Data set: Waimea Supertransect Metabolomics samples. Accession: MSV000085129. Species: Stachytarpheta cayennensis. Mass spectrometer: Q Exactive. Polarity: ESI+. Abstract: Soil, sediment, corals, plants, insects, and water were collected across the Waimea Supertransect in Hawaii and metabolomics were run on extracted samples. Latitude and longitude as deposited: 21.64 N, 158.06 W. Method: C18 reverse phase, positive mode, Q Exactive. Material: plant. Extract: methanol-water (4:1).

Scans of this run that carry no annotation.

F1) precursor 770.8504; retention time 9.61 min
masses <- c(226.9512, 158.9640, 90.9771, 362.9260, 430.9138)
heights <- c(100, 40, 31, 21, 11)

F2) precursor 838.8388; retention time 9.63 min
masses <- c(226.9513, 158.9640, 362.9259, 90.9771, 430.9137, 294.9389)
heights <- c(100, 37, 26, 25, 21, 5)

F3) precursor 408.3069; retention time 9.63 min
masses <- c(250.1775, 81.0191, 94.0268, 221.1750, 206.1520, 178.1201, 150.0891, 164.1049, 192.1356, 266.1731, 236.1618, 122.0581, 248.1611, 136.0735, 391.6789, 125.1252)
heights <- c(100, 72, 42, 29, 18, 18, 18, 18, 15, 13, 12, 11, 8, 7, 5, 5)

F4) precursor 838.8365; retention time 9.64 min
masses <- c(226.9512, 158.9640, 362.9258, 90.9771, 430.9136, 294.9388)
heights <- c(100, 40, 27, 24, 20, 5)

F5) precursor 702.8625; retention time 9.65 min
masses <- c(226.9513, 158.9640, 90.9771, 362.9258, 430.9127, 294.9387)
heights <- c(100, 44, 38, 22, 5, 4)

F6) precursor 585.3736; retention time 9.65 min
masses <- c(585.3741, 119.0861, 249.1093, 133.1017, 159.1168, 145.1012, 95.0863, 171.1177, 105.0705, 383.2586, 121.1012, 215.1257, 93.0700, 310.1948, 303.3360, 303.9834, 148.1523)
heights <- c(100, 13, 12, 11, 10, 9, 7, 7, 6, 6, 5, 5, 5, 5, 5, 5, 5)

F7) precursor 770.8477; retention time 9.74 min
masses <- c(226.9514, 158.9641, 90.9771, 362.9258, 430.9133, 294.9388)
heights <- c(100, 45, 33, 22, 14, 4)

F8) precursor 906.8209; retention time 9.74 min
masses <- c(226.9513, 158.9641, 430.9140, 362.9260, 90.9771, 294.9403)
heights <- c(100, 41, 26, 25, 23, 4)

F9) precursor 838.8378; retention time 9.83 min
masses <- c(226.9513, 158.9640, 362.9259, 90.9771, 430.9135, 294.9391, 498.9002)
heights <- c(100, 37, 26, 24, 19, 5, 3)

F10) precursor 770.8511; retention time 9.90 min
masses <- c(226.9513, 158.9640, 90.9771, 362.9258, 430.9135, 294.9377)
heights <- c(100, 43, 32, 24, 12, 5)

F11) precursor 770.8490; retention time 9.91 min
masses <- c(226.9513, 158.9641, 90.9771, 362.9258, 430.9141, 294.9391)
heights <- c(100, 45, 33, 21, 11, 4)

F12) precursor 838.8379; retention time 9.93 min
masses <- c(226.9513, 158.9641, 90.9771, 362.9262, 430.9137, 294.9389)
heights <- c(100, 39, 28, 27, 22, 6)

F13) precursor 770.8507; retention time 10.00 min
masses <- c(226.9513, 158.9640, 90.9771, 362.9256, 430.9131)
heights <- c(100, 46, 35, 20, 12)

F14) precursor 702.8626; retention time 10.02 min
masses <- c(226.9514, 158.9641, 90.9771, 362.9260, 430.9133, 294.9379)
heights <- c(100, 45, 36, 20, 5, 5)

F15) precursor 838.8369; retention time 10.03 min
masses <- c(226.9514, 158.9641, 90.9771, 362.9259, 430.9138, 294.9387)
heights <- c(100, 41, 26, 25, 21, 4)

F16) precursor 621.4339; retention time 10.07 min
masses <- c(621.4334, 283.1515, 339.1775, 561.2502, 283.1808, 339.2903, 212.9537, 280.9399, 107.0854, 255.2925)
heights <- c(100, 39, 11, 9, 3, 3, 2, 2, 2, 1)

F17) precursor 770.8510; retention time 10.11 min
masses <- c(226.9513, 158.9640, 90.9771, 362.9259, 430.9130, 294.9398)
heights <- c(100, 42, 34, 21, 10, 5)

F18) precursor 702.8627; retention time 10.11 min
masses <- c(226.9514, 158.9640, 90.9771, 362.9261, 430.9146, 294.9392)
heights <- c(100, 45, 34, 18, 5, 5)

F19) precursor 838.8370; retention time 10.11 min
masses <- c(226.9513, 158.9640, 90.9771, 362.9259, 430.9136, 294.9380)
heights <- c(100, 38, 27, 25, 22, 5)

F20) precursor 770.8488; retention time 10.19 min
masses <- c(226.9513, 158.9640, 90.9771, 362.9260, 430.9135, 294.9382)
heights <- c(100, 46, 34, 21, 14, 4)

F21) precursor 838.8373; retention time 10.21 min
masses <- c(226.9513, 158.9640, 90.9771, 362.9259, 430.9133, 294.9381)
heights <- c(100, 39, 26, 25, 20, 5)

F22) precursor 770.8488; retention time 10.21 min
masses <- c(226.9513, 158.9640, 90.9771, 362.9261, 430.9130, 294.9380)
heights <- c(100, 42, 30, 20, 11, 5)

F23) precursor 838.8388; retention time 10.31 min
masses <- c(226.9513, 158.9640, 90.9771, 362.9262, 430.9137, 294.9391)
heights <- c(100, 41, 29, 25, 21, 4)

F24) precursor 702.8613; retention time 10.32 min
masses <- c(226.9513, 158.9640, 90.9771, 362.9260, 430.9139, 294.9384)
heights <- c(100, 50, 39, 22, 7, 4)

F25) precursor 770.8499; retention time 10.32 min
masses <- c(226.9513, 158.9640, 90.9771, 362.9259, 430.9134)
heights <- c(100, 42, 29, 21, 10)

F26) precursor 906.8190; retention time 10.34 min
masses <- c(226.9513, 158.9639, 90.9771, 362.9262, 430.9139, 498.8988, 294.9383)
heights <- c(100, 35, 25, 23, 20, 4, 3)

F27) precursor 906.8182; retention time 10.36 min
masses <- c(226.9513, 158.9639, 90.9771, 430.9134, 362.9254, 294.9398, 498.8989)
heights <- c(100, 43, 30, 26, 23, 5, 3)

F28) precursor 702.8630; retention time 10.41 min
masses <- c(226.9514, 158.9640, 90.9771, 362.9260, 430.9140, 294.9382)
heights <- c(100, 48, 38, 21, 6, 5)

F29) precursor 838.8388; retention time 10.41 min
masses <- c(226.9514, 158.9641, 90.9771, 362.9259, 430.9135, 294.9378)
heights <- c(100, 36, 26, 26, 23, 5)

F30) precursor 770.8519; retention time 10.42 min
masses <- c(226.9514, 158.9641, 90.9771, 362.9263, 430.9135, 294.9384)
heights <- c(100, 46, 36, 23, 13, 4)
